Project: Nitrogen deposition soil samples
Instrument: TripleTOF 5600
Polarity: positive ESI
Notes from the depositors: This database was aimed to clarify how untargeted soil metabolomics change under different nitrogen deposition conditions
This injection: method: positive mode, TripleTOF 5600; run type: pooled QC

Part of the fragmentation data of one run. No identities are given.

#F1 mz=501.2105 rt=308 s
97.0292 6
145.0993 11
161.0577 12
163.1148 4
167.0738 8
237.1264 5
245.0787 100
245.1005 14
250.1883 5
274.1880 20
339.1220 28
367.1154 29
417.1381 12
425.1817 13
483.3130 20
501.2068 68

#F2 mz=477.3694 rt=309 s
250.1795 100
396.2171 11

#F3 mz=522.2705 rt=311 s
133.1003 29
137.0608 16
155.0796 14
167.0704 13
183.1012 15
189.1663 12
191.0836 15
192.0836 12
194.0858 21
205.0902 20
209.0729 12
215.1452 12
217.0778 12
226.1848 34
265.1839 18
309.1267 20
325.1340 15
341.1395 16
351.1870 21
353.1361 100
371.1600 38
383.1011 22
386.1051 17
400.9844 22
469.2672 15
486.2908 12
490.1291 81
522.2631 70

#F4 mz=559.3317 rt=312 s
72.0847 10
114.0888 4
228.2009 17
541.2847 54
550.8182 18
559.3348 100

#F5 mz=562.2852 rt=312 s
55.0564 2
101.0583 5
111.0451 6
127.0712 2
155.0696 15
155.0779 2
173.0815 44
327.1350 7
335.2357 14
345.1499 18
373.1851 3
473.2033 6
545.2541 100
545.2764 20
562.2820 36

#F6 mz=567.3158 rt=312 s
86.0960 7
502.8040 26
549.8060 27
558.2903 72
558.7877 27
567.3093 100

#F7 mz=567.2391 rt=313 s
83.0579 1
229.1289 2
324.1884 2
545.2975 4
567.2454 100

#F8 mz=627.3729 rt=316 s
131.0497 14
229.1162 72
296.2632 41
443.1600 100
609.3586 88

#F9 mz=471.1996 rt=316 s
161.0586 14
163.0405 12
167.0673 9
203.1013 40
215.1091 7
221.1111 13
235.1015 3
245.0807 11
262.1726 15
287.0677 11
291.0996 15
319.0859 12
321.1061 16
337.1054 12
351.1183 21
453.1857 24
471.1926 100

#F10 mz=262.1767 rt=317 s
46.0665 9
70.9596 11
84.9608 100
130.9775 47
160.9852 69

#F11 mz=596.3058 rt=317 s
57.0724 11
85.0649 19
137.0610 17
147.0475 24
161.0601 8
162.0640 19
163.0747 59
177.0515 19
179.0702 22
181.0603 5
187.0762 8
195.0651 17
203.0656 9
215.0716 57
233.0742 25
240.2043 13
279.1110 10
307.0922 54
317.1420 100
321.1176 4
339.1276 55
356.0864 23
441.1840 39
578.2242 10
596.2979 15

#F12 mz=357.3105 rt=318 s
46.0675 12
81.0694 6
91.0521 25
93.0669 13
97.0967 7
105.0733 11
107.0841 28
109.0650 10
109.1004 5
121.1034 4
125.0923 21
131.0880 7
135.1174 8
137.0948 11
157.0971 9
167.1043 7
170.1467 9
177.1304 6
179.1066 5
179.1457 12
201.0547 7
243.0679 29
247.0937 25
277.2136 93
294.2373 100
297.1037 4
301.0666 44
357.3093 17

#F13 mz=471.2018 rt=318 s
167.0710 13
203.1101 51
217.0888 15
231.0845 21
235.1025 21
245.0641 21
249.0914 11
251.0771 22
258.0778 33
259.0756 38
260.0841 11
263.1053 44
276.0763 23
277.0824 37
287.0682 23
291.0960 17
291.1087 17
294.0889 12
304.0773 24
305.0855 59
319.0930 100
337.1096 62
351.1232 83
369.1288 33
381.1352 27
435.1740 85
453.1721 22
453.2028 40

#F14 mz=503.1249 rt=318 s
105.0738 5
109.1078 11
264.1921 46
274.0862 4
333.1312 15
343.1172 5
372.1063 10
387.1112 37
388.1202 100
431.1308 58
431.1451 50
459.1420 17
485.3272 18
503.1240 18

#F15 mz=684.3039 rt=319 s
145.0194 7
145.0322 5
147.0674 21
177.0514 51
177.0628 6
207.0316 16
221.0693 3
221.0832 13
259.0612 3
281.0527 13
295.0974 7
339.0453 11
340.9987 11
341.0234 42
353.1349 100
355.0689 22
381.1407 15
429.0843 59
547.1952 27
547.2076 4

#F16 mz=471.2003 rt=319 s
93.0691 14
105.0687 4
119.0554 12
151.0771 4
161.0657 18
167.0723 32
203.1073 63
215.0697 21
217.0936 16
221.1186 26
248.0793 17
259.0732 17
277.0993 18
290.0962 30
305.0835 19
319.0912 38
319.1083 19
337.1012 72
351.1247 63
369.1362 27
435.1829 15
471.1978 100

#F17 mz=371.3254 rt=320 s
60.0826 5
73.0481 45
79.0564 3
95.0860 3
129.0546 4
147.0660 3
149.0472 7
153.0609 5
177.1257 6
201.0878 3
207.0347 4
227.0705 2
245.0647 10
250.9664 25
265.0196 14
266.9994 100
268.0032 4
277.2157 7
281.0490 15
281.0740 2
294.2515 11
297.0708 5
297.1025 2
307.1631 7
315.0830 24
325.1678 10
339.1194 10
355.0709 36

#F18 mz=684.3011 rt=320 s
73.0497 18
137.0601 7
145.0313 11
149.0458 11
177.0522 96
207.0296 4
217.0847 4
221.0730 9
221.0794 20
221.0864 4
267.0002 22
294.2480 43
312.2487 21
336.2527 5
341.0214 52
341.0417 11
353.1326 100
355.0612 78
429.0816 46
517.1637 20
547.2044 55
631.3472 22
684.3083 31

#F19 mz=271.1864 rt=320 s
79.0542 14
81.0708 7
84.9589 4
271.1872 100

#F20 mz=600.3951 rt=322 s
72.0795 11
86.0949 48
185.1665 4
213.1559 17
231.1695 4
231.1785 13
240.1333 21
296.2595 5
325.2002 5
325.2193 21
332.2167 16
344.2615 5
353.1996 28
371.2275 63
470.2812 45
470.3075 38
484.3010 7
565.3427 7
565.3707 81
583.3427 11
583.3577 29
583.3768 100

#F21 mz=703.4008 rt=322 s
72.0883 2
373.1806 10
392.1721 10
425.1409 10
685.3748 7
703.3941 100

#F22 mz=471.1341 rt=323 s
82.9813 13
93.0725 12
98.9695 14
123.0780 22
124.9917 71
129.0664 22
137.0624 17
147.0496 12
163.0393 25
177.0607 13
185.0110 63
203.1072 52
217.0853 82
219.0670 29
221.1132 43
235.0974 60
291.0952 17
305.0808 25
351.1259 36
399.1449 39
425.1220 100
425.1394 40
435.1781 30
436.2665 46
453.1747 83
453.1943 52
453.2439 31
471.1375 16

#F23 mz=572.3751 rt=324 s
72.0829 22
86.0979 45
116.0691 6
185.1298 10
213.1624 15
217.1205 11
227.1462 8
245.1114 30
284.1954 11
344.1724 15
370.2412 5
371.1672 7
387.1885 5
397.2937 9
450.2411 8
452.2904 8
497.3340 6
498.8097 29
501.2686 12
505.8241 11
509.1380 8
537.2181 6
537.2935 13
538.3416 13
546.8447 29
547.3271 19
555.3473 100
555.8419 20

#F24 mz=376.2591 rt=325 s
57.0715 5
125.0695 2
126.0546 3
135.0614 1
191.1176 3
208.1465 2
209.1270 10
210.1084 1
218.1272 6
219.1141 2
228.1189 1
245.1261 1
260.1500 1
274.1841 1
274.2043 1
275.1737 9
292.1996 6
293.1859 7
302.1845 26
343.2295 1
358.2424 3
376.2561 100

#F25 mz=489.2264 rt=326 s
69.0355 3
77.0392 2
79.0563 2
80.0511 4
83.0500 3
105.0706 100
111.0455 2
119.0501 14
121.0639 4
203.1083 2
249.1120 11
293.1033 2
369.1703 2
489.2281 9

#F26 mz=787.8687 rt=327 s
105.0734 52
121.0645 62
147.0670 18
208.1123 5
387.1752 100
387.1859 14
398.2413 58
398.2620 22
402.2242 29
404.1940 22
409.1429 51

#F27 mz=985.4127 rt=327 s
105.0704 2
226.0697 4
286.0966 19
346.1199 22
388.1793 2
406.1519 100
406.6564 17
485.1360 2
497.1562 3
599.2375 62
599.7425 19
792.3176 3
792.8397 7

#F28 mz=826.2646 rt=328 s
233.9947 11
247.0064 9
248.0142 6
260.0119 15
290.0219 6
320.0336 7
338.0419 6
380.0618 8
387.1774 11
410.0819 11
410.1601 5
417.1497 7
440.0912 27
442.1030 15
458.1096 7
500.1155 12
513.1177 5
514.1231 5
526.1201 12
544.1577 5
562.1602 6
586.1442 9
628.1757 5
634.1762 5
646.1942 5
706.1866 12
706.2161 14
826.2631 100

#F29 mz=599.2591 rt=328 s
105.0709 53
106.0751 5
121.0654 4
144.0260 12
147.0804 7
153.0405 7
166.0401 33
185.0130 9
204.0551 4
213.0677 9
226.0667 53
245.0327 6
257.0331 14
264.0852 4
269.0361 4
286.0959 85
305.0753 9
346.1235 97
365.0815 5
377.0818 11
393.0930 4
406.1532 100
406.6557 30
409.1629 4
425.1242 34
426.1261 10
485.1359 11
497.1496 12

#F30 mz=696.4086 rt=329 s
105.0712 5
137.0949 9
139.0718 3
141.0907 4
165.0927 3
175.1115 3
191.1459 6
199.1469 4
257.1859 18
275.2047 40
292.2268 100
293.2055 20
293.2261 4
308.1603 4
310.2050 4
310.2348 86
387.1767 13
409.1398 4
409.1594 9
409.1694 9
410.1651 25
410.1856 4

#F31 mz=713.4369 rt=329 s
105.0704 13
107.0882 2
137.0959 5
177.0903 3
189.1297 3
191.1425 2
198.1575 2
257.1893 6
274.2190 9
275.1947 16
292.2266 100
293.2058 13
293.2146 14
310.2368 77
327.1747 4
387.1618 11
387.1876 8
409.1594 6
409.1747 2
425.1365 5

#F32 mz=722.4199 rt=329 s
334.2384 3
335.2379 5
336.2498 36
409.1618 100
410.1615 12
411.1596 2
722.4127 4

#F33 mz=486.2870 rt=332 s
93.0685 4
100.1117 100
100.1191 13
105.0689 4

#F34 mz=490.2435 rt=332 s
105.0670 7
131.0478 17
137.0574 15
147.0394 4
149.0589 12
150.0641 4
161.0636 13
163.0750 12
177.0487 2
179.0681 4
193.0876 21
215.0680 44
229.0670 10
261.0850 10
279.0966 8
307.0967 100
321.1172 29
339.1237 54
339.1519 3
441.1895 37
455.2565 7

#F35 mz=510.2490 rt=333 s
91.0523 15
105.0694 34
107.0508 55
119.0878 3
121.0614 13
131.0851 13
133.0660 47
136.0766 18
137.0799 6
145.0641 47
147.0848 3
149.0579 9
159.0875 29
163.0734 100
165.0752 7
171.0783 10
171.1476 7
181.0883 43
193.0872 28
219.1027 8
225.0964 11
235.1350 16
236.1551 12
251.1091 6
264.1361 31
269.1142 12
288.1220 17
510.2426 69

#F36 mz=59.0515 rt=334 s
42.0120 13
42.0236 3
43.0204 100
44.0270 3
53.0010 4
59.0513 5

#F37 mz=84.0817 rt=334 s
41.0426 28
41.9121 4
42.0372 100
43.0585 21
57.9353 5

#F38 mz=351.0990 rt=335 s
95.0504 5
168.0591 28
237.0641 74
265.0487 100
274.9799 9
295.0592 55
351.0957 10

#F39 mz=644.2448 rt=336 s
77.0379 3
103.0545 2
121.0664 100
262.2274 16
279.2441 20
296.2631 37
297.2590 54
332.2128 9
332.2256 4
489.1510 11
489.1760 21

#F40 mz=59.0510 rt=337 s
41.0437 10
42.0141 10
42.8948 2
43.0209 100
44.0279 4
53.0035 3
59.0503 13

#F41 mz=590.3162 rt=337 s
101.0591 4
111.0456 10
117.0704 3
129.0550 8
155.0798 6
173.0811 32
191.1043 3
201.1102 10
227.1284 6
373.1819 27
373.2121 7
573.2694 39
573.2928 100
573.3364 7
573.3640 3
590.3196 32

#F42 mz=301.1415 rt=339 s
83.0829 3
107.0914 8
127.0088 40
255.1564 6
257.0845 18
301.1443 100

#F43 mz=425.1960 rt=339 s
57.0725 7
91.0625 4
149.0594 5
248.0778 27
259.0745 7
260.0883 28
263.0957 21
263.1175 14
291.0974 100
291.1110 22
292.0990 30
293.0677 22
323.1195 66
323.1381 74
347.1668 32

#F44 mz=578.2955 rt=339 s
137.0607 13
161.0610 5
277.0977 13
292.2311 26
307.1020 100
321.1131 27
325.1183 69
327.1179 21
339.1270 77
357.1307 11

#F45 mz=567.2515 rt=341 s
79.0540 2
261.2245 4
567.2476 100

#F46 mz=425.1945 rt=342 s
57.0748 5
120.0881 6
203.0846 11
220.0793 2
231.0939 4
248.0801 18
259.0922 9
263.1021 16
263.1187 16
275.0995 10
276.0789 5
276.0893 17
277.0830 2
291.1031 71
292.1208 5
293.0722 5
293.0858 8
308.1065 12
323.1235 100
425.1919 69

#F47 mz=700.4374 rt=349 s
120.0826 6
199.1386 4
213.1590 5
228.1715 3
274.2737 6
274.2896 4
290.1474 10
312.2207 3
318.3058 3
366.2745 5
389.2155 8
403.2330 5
411.3054 3
443.2731 5
445.2790 3
471.3145 4
488.2863 5
502.3027 6
516.3085 3
542.3400 5
558.3526 2
587.3708 5
601.3583 3
655.4095 6
672.4418 21
682.4065 3
682.4329 3
700.4385 100

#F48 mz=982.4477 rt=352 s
69.0354 4
88.0759 1
155.0698 18
173.0785 2
241.1113 7
242.2575 2
259.1160 15
277.1257 5
327.1499 9
345.1472 14
363.1574 4
413.1753 3
413.1963 7
431.1945 24
449.1954 3
499.2142 3
517.2247 8
603.2450 10
621.2843 17
879.3470 4
879.3848 4
947.3882 2
982.4445 100

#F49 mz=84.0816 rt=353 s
41.0407 34
42.0370 100
43.0584 14
53.0024 3
57.9339 6
69.0574 3

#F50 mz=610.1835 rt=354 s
73.0510 5
147.0622 19
214.2552 6
221.0817 6
221.0980 8
230.2515 6
233.0860 4
266.9992 22
281.0345 16
281.0535 7
286.1855 5
297.1143 5
326.9597 7
355.0761 100
400.9767 3
400.9979 5
415.0227 11

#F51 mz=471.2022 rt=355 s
59.0505 4
105.0735 3
131.0522 3
135.0518 3
151.0374 7
159.0610 4
161.0588 100
163.0367 26
165.0540 3
173.0608 3
219.1009 9
230.2460 5
237.1192 7
247.0943 17
311.0899 4
327.0834 14
327.1039 3
339.0863 49
365.1758 9
395.1540 74
415.1335 5
415.1580 3
425.3433 6
